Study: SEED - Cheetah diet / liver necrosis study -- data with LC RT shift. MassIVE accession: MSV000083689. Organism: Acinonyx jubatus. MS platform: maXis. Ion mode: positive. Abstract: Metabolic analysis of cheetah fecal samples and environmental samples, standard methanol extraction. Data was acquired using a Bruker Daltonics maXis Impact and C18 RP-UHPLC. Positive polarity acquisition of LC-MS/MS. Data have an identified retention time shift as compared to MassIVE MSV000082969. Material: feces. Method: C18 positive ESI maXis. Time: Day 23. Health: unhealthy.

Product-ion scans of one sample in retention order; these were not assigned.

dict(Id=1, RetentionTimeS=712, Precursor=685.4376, Mz=[90.9780,123.0370,132.9869,158.9631,172.9796,175.0339,183.0623,216.9214,218.9188,221.0805,226.9502,242.9038,243.9411,251.1239,253.1039,683.4313,683.6221,685.4357], rel_int=[47,29,47,40,38,42,29,80,49,41,108,27,38,32,27,48,43,999])

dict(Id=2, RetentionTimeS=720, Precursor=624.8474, Mz=[90.9758,123.0418,158.9643,162.9993,216.9220,218.9188,226.9503,393.9676,475.9898,477.9907,540.0072,558.0168,622.0294,623.0319], rel_int=[39,21,64,23,40,22,77,24,27,49,65,45,999,147])

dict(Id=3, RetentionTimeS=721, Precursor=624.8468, Mz=[90.9756,158.9648,216.9227,218.9200,226.9501,393.9788,413.9790,455.9962,477.9906,540.0059,541.0124,558.0196,621.4183,622.0292,623.0311], rel_int=[46,66,83,42,110,21,25,32,36,125,24,52,31,999,129])

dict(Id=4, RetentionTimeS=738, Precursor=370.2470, Mz=[124.0864,125.0851,162.9169,165.1183,206.9252,214.9152,232.9219,243.9356,247.9353], rel_int=[999,48,48,54,48,167,54,51,60])
